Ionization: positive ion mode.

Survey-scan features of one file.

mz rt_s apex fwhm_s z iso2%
117.939 201 1.2e1 8 - -
757.213 201 3.0e1 4 - -
158.010 202 2.6e1 8 - -
263.146 202 1.5e1 3 - -
111.988 202 1.4e1 5 - -
114.976 202 1.1e1 3 - -
102.017 202 1.3e1 15 - -
130.972 203 5.5e1 20 - -
128.956 204 4.7e1 47 - -
139.028 204 1.1e1 7 - -
111.023 204 3.5e1 17 - -
599.165 204 3.1e1 5 - -
145.933 204 1.5e1 4 - -
552.258 204 1.3e1 2 - -
112.960 204 1.2e1 5 - -
186.963 208 3.4e1 8 - -
787.234 208 4.6e1 4 - -
100.512 209 1.1e1 4 - -
117.944 210 1.2e1 8 - -
154.997 211 1.0e1 7 - -
110.019 213 1.2e1 7 - -
112.964 213 1.0e1 4 - -
334.045 213 4.1e1 3 - -
347.138 213 3.2e1 2 - -
117.096 213 2.6e1 3 - -
114.973 213 1.1e1 4 - -
743.202 214 2.1e1 5 - -
436.182 215 3.6e1 6 - -
634.575 216 1.5e1 3 - -
607.606 216 5.2e1 3 - -
1163.339 216 4.9e1 2 - -
680.077 216 3.4e1 2 - -
564.156 216 3.1e1 4 - -
130.011 216 1.2e1 8 - -
579.128 217 4.0e1 4 - -
597.160 217 3.3e1 3 - -
338.554 217 1.9e1 4 - -
595.127 217 1.4e1 3 - -
693.084 218 2.1e1 4 - -
130.164 218 1.2e1 3 - -
436.177 219 2.7e1 6 1 -
727.213 219 1.3e1 5 - -
102.019 220 1.2e1 6 - -
436.183 222 2.0e1 4 - -
616.267 222 2.0e1 2 - -
147.051 222 1.7e1 4 - -
743.217 223 2.3e1 3 - -
158.008 224 3.1e1 15 - -
114.972 224 1.4e1 8 - -
115.968 224 1.2e1 4 - -
111.990 224 1.3e1 8 - -
130.972 226 5.3e1 10 - -
128.954 226 4.1e1 12 - -
406.169 227 3.8e1 5 - -
141.963 227 3.4e1 9 - -
452.174 227 2.0e1 4 - -
1215.222 228 4.3e1 3 - -
158.004 228 2.7e1 5 - -
100.510 228 1.0e1 8 - -
680.071 228 5.0e1 3 - -
597.160 228 3.7e1 8 - -
338.556 228 2.9e1 5 - -
609.620 228 1.0e1 3 - -
681.093 229 2.6e1 4 - -
924.137 229 1.5e1 4 - -
130.011 229 1.2e1 5 - -
110.021 230 1.2e1 5 - -
186.965 230 2.9e1 6 - -
158.009 231 2.5e1 4 - -
318.044 231 1.7e1 5 - -
603.141 231 5.5e1 6 - -
1215.235 231 4.2e1 5 - -
338.550 231 3.2e1 4 - -
607.609 231 3.1e1 6 - -
318.037 231 1.8e1 5 - -
1217.221 231 1.6e1 7 - -
564.156 232 4.1e1 7 - -
1147.308 232 2.1e1 3 - -
1198.239 233 2.7e1 3 - -
587.152 233 4.1e1 3 - -
548.164 233 3.9e1 4 - -
592.123 233 3.6e1 3 2 -
1130.316 233 3.0e1 2 - -
614.966 235 2.7e1 4 - -
385.134 235 2.5e1 4 - -
102.016 235 1.3e1 14 - -
209.160 235 4.9e1 3 - -
627.159 235 3.5e1 4 - -
333.042 235 2.9e1 4 - -
545.046 235 2.8e1 3 - -
1277.261 235 2.4e1 3 - -
659.152 235 1.0e1 5 - -
633.153 236 5.5e1 3 - -
667.088 236 3.7e1 3 1 -
649.129 236 1.7e1 3 - -
635.125 236 2.4e1 3 - -
515.149 237 5.5e1 2 - -
567.169 237 1.7e1 4 - -
110.019 237 1.1e1 13 - -
757.231 238 5.6e1 3 - -
114.973 238 1.1e1 5 - -
640.273 239 1.2e1 5 - -
434.002 239 1.3e1 4 - -
435.982 240 4.9e1 5 - -
141.965 240 3.2e1 8 - -
726.029 240 3.1e1 3 - -
115.971 240 1.1e1 5 - -
479.981 240 1.2e1 4 - -
128.958 241 3.6e1 11 - -
432.009 241 3.1e1 4 - -
610.282 242 2.6e1 3 - -
113.968 242 5.0e1 30 - -
660.815 242 1.2e1 2 - -
652.809 243 5.0e1 4 - -
432.287 243 1.8e1 4 - -
652.818 243 4.2e1 4 - -
595.182 243 3.3e1 4 - -
665.084 243 2.2e1 3 - -
130.015 243 1.5e1 6 - -
433.117 244 1.9e1 5 - -
728.231 245 3.7e1 4 - -
956.137 245 3.0e1 3 - -
728.054 245 1.4e1 4 - -
361.061 245 1.3e1 3 - -
1069.127 246 3.7e1 3 - -
293.071 246 2.9e1 3 - -
151.043 248 4.6e1 3 - -
159.107 248 2.2e1 2 - -
102.016 249 1.6e1 11 - -
114.972 249 1.2e1 4 - -
592.120 249 5.1e1 3 2 -
330.558 249 2.8e1 3 2 -
1182.232 250 5.4e1 2 1 -
619.082 250 5.2e1 3 - -
610.276 250 2.8e1 4 - -
774.208 250 1.2e1 4 - -
1151.312 250 1.9e1 4 - -
102.019 250 1.2e1 3 - -
581.168 250 1.1e1 4 - -
664.093 251 3.8e1 5 - -
665.082 251 2.3e1 3 1 -
660.093 251 1.4e1 4 - -
145.931 251 1.2e1 5 - -
181.055 252 5.1e1 4 - -
159.105 252 1.8e1 3 - -
186.963 253 2.9e1 4 - -
141.964 253 3.4e1 20 - -
757.225 254 3.0e1 5 1 -
355.077 255 1.4e1 5 - -
237.199 256 3.5e1 3 - -
449.116 257 2.8e1 5 - -
619.137 257 2.0e1 4 - -
634.123 257 1.3e1 2 - -
596.718 257 4.6e1 3 - -
596.568 257 4.0e1 4 - -
529.053 257 3.4e1 3 1 -
600.104 257 1.1e1 4 - -
1214.315 257 1.1e1 3 - -
945.172 258 1.3e1 3 - -
633.133 258 2.0e1 3 - -
112.019 259 1.4e1 19 - -
611.173 259 3.3e1 2 - -
279.172 259 1.8e1 3 - -
111.986 259 1.8e1 7 - -
787.249 259 1.5e1 3 - -
186.967 260 3.3e1 5 - -
110.020 260 1.5e1 5 - -
145.936 261 1.0e1 6 - -
112.958 261 1.2e1 11 - -
111.020 262 3.7e1 2 - -
593.156 262 2.3e1 4 - -
111.991 262 1.2e1 4 - -
112.020 263 1.3e1 3 - -
147.048 263 1.4e1 4 - -
536.238 263 1.4e1 5 - -
337.065 264 3.9e1 4 - -
811.138 264 3.0e1 4 - -
756.207 264 2.9e1 3 - -
664.085 264 2.8e1 5 - -
820.216 265 2.6e1 4 - -
841.140 265 5.6e1 3 - -
1302.284 265 5.0e1 4 1 -
840.128 265 4.6e1 4 - -
1464.305 265 3.6e1 4 - -
421.071 265 2.2e1 5 - -
1271.343 265 1.1e1 3 - -
647.171 266 5.4e1 3 - -
785.200 266 3.6e1 4 - -
559.058 266 2.6e1 4 - -
1574.453 266 1.8e1 3 - -
663.122 266 1.7e1 5 - -
219.106 266 3.6e1 4 - -
665.078 266 1.7e1 2 - -
611.175 267 2.8e1 4 - -
115.967 268 1.5e1 10 - -
804.436 268 1.0e1 5 - -
597.166 269 1.5e1 4 - -
496.227 269 2.1e1 3 - -
159.973 269 1.6e1 6 - -
536.241 269 1.3e1 3 - -
111.022 270 4.2e1 23 - -
737.084 270 3.2e1 4 - -
611.164 270 3.0e1 5 - -
112.021 270 1.2e1 5 - -
102.015 270 1.2e1 6 - -
158.009 270 3.2e1 6 - -
772.213 270 1.3e1 5 - -
801.230 271 5.1e1 5 - -
130.971 271 4.9e1 43 - -
111.987 271 1.4e1 6 - -
596.172 271 4.5e1 8 - -
186.962 271 3.1e1 10 - -
654.145 271 1.5e1 3 - -
715.144 272 3.9e1 2 - -
579.172 272 2.9e1 4 - -
597.191 273 1.3e1 6 - -
141.965 274 3.7e1 5 - -
114.974 275 1.0e1 10 - -
111.987 276 1.8e1 3 - -
316.224 276 1.0e1 2 - -
302.218 276 1.8e1 3 - -
100.512 276 1.4e1 8 - -
582.161 277 1.3e1 3 - -
139.031 277 1.5e1 3 - -
789.229 277 1.0e1 7 - -
186.963 278 2.7e1 3 - -
163.136 278 2.1e1 3 - -
342.219 278 1.3e1 3 - -
115.969 278 1.2e1 5 - -
233.085 279 2.0e1 5 - -
559.177 279 1.6e1 4 - -
102.018 279 1.2e1 8 - -
577.177 279 2.3e1 5 - -
137.063 280 2.2e1 4 - -
543.193 280 2.2e1 3 - -
141.961 280 2.9e1 6 - -
102.013 280 1.3e1 5 - -
375.009 281 2.5e1 3 - -
148.056 281 2.4e1 4 - -
229.979 281 1.6e1 3 - -
165.059 282 4.8e1 4 - -
289.998 282 2.4e1 4 - -
577.159 284 3.2e1 7 - -
159.971 284 1.2e1 8 - -
141.965 284 2.9e1 10 - -
145.931 284 1.2e1 6 - -
831.254 285 1.8e1 3 - -
112.956 285 1.2e1 6 - -
114.974 285 1.0e1 8 - -
655.199 286 3.9e1 3 - -
186.964 286 3.8e1 5 - -
112.019 286 1.5e1 18 - -
115.968 286 1.0e1 5 - -
102.017 287 1.1e1 7 - -
577.170 288 4.5e1 5 - -
141.960 288 2.7e1 8 - -
111.984 288 2.0e1 13 - -
154.995 288 1.1e1 9 - -
578.160 289 1.6e1 4 - -
158.008 289 2.9e1 27 - -
596.177 290 1.6e1 9 - -
165.061 291 2.8e1 4 - -
833.238 291 2.6e1 6 - -
624.279 291 2.4e1 8 - -
816.212 291 2.3e1 4 - -
815.193 291 2.0e1 3 - -
678.093 291 3.3e1 4 - -
799.683 291 1.3e1 3 - -
813.194 292 2.8e1 5 - -
763.199 292 1.2e1 5 - -
901.162 292 1.1e1 2 - -
413.072 292 2.9e1 4 - -
1572.455 292 2.6e1 2 - -
1624.404 292 2.3e1 2 - -
1627.392 292 1.5e1 2 - -
195.073 292 1.4e1 3 - -
1595.367 293 3.3e1 4 - -
1541.440 293 2.7e1 3 1 -
771.906 293 1.2e1 3 - -
811.184 293 1.1e1 4 - -
648.084 293 3.0e1 4 - -
797.671 293 2.8e1 4 2 -
819.210 293 1.1e1 5 - -
793.208 294 3.9e1 4 - -
463.123 295 1.7e1 6 - -
509.134 295 4.9e1 3 - -
595.178 296 5.3e1 5 - -
130.970 296 5.2e1 24 - -
112.964 296 1.3e1 6 - -
301.084 296 3.3e1 4 - -
321.070 296 1.6e1 3 - -
516.162 297 4.7e1 4 - -
207.068 297 3.4e1 4 - -
182.973 297 1.0e1 5 - -
141.963 298 3.1e1 3 - -
114.973 298 1.4e1 10 - -
567.182 298 2.8e1 5 - -
182.195 299 5.3e1 4 - -
130.009 299 1.2e1 4 - -
347.082 300 5.6e1 3 - -
594.283 300 4.2e1 10 - -
672.197 300 3.2e1 3 - -
112.018 300 1.7e1 14 - -
595.173 301 4.0e1 8 - -
189.098 301 1.8e1 4 - -
701.190 302 1.6e1 5 - -
569.326 303 2.1e1 4 - -
186.963 303 4.9e1 41 - -
655.191 303 4.3e1 4 1 -
143.966 304 1.2e1 4 - -
509.139 306 4.3e1 4 - -
102.017 306 1.2e1 6 - -
145.935 306 1.4e1 8 - -
141.963 307 3.6e1 16 - -
127.044 307 1.3e1 5 - -
114.971 307 1.2e1 4 - -
177.057 308 1.0e1 6 - -
595.178 308 5.3e1 3 - -
351.083 308 2.5e1 4 - -
158.006 310 2.6e1 11 - -
115.969 310 1.3e1 5 - -
639.200 311 3.5e1 3 - -
156.971 311 1.0e1 3 - -
169.984 311 1.5e1 8 - -
110.019 312 1.9e1 17 - -
520.197 313 1.1e1 3 - -
209.159 314 2.6e1 2 - -
105.038 314 2.4e1 3 - -
102.013 315 1.5e1 6 - -
331.083 315 2.1e1 3 - -
401.170 315 2.1e1 5 - -
891.190 316 2.1e1 3 - -
149.033 316 1.1e1 5 - -
130.012 317 1.3e1 6 - -
522.259 318 2.3e1 3 - -
830.203 318 1.3e1 4 - -
525.131 318 3.3e1 4 - -
590.089 318 1.7e1 4 - -
469.050 319 1.8e1 4 - -
829.199 319 3.3e1 6 - -
757.206 319 3.1e1 5 - -
633.085 319 2.3e1 3 - -
589.098 319 2.2e1 3 - -
1009.204 319 1.5e1 4 - -
845.220 320 2.1e1 4 - -
141.963 321 3.6e1 10 - -
102.019 321 1.2e1 6 - -
240.160 321 3.2e1 4 - -
133.104 322 2.5e1 4 - -
158.011 322 2.3e1 5 - -
154.999 323 1.1e1 3 - -
115.968 324 1.7e1 5 - -
520.241 325 2.0e1 7 - -
158.008 325 2.6e1 12 - -
347.079 325 1.0e1 4 - -
102.015 326 1.6e1 10 - -
154.997 327 1.5e1 3 - -
102.022 327 1.3e1 5 - -
128.955 328 5.2e1 89 - -
491.131 328 2.7e1 4 - -
115.967 330 1.3e1 3 - -
182.973 331 1.0e1 5 - -
833.246 331 3.0e1 5 - -
112.019 331 2.6e1 18 - -
746.209 331 2.0e1 5 - -
331.088 332 3.3e1 4 - -
588.087 332 1.0e1 4 - -
680.212 332 1.0e1 5 - -
141.966 332 3.1e1 3 - -
790.151 333 1.3e1 3 - -
396.072 333 1.0e1 3 - -
761.207 333 1.7e1 3 - -
145.934 334 1.5e1 20 - -
115.970 334 2.0e1 4 - -
557.175 335 2.5e1 4 - -
169.982 335 1.6e1 3 - -
158.006 336 2.9e1 5 - -
112.961 336 1.3e1 4 - -
719.218 339 4.7e1 3 - -
599.308 339 2.7e1 5 - -
111.986 340 2.6e1 21 - -
141.963 341 4.1e1 13 - -
143.966 341 1.2e1 6 - -
171.993 342 1.3e1 2 - -
567.182 342 4.4e1 5 1 -
493.149 342 2.4e1 7 - -
130.011 342 1.5e1 8 - -
115.971 343 1.6e1 7 - -
156.969 344 1.2e1 4 - -
771.226 345 4.0e1 6 - -
579.149 345 2.6e1 3 - -
158.011 345 2.3e1 6 - -
772.215 345 1.2e1 5 - -
114.971 345 1.2e1 15 - -
159.968 346 1.4e1 6 - -
330.082 347 1.8e1 6 - -
112.959 347 1.3e1 9 - -
412.053 347 3.8e1 6 - -
171.995 347 1.2e1 3 - -
331.083 348 2.9e1 6 - -
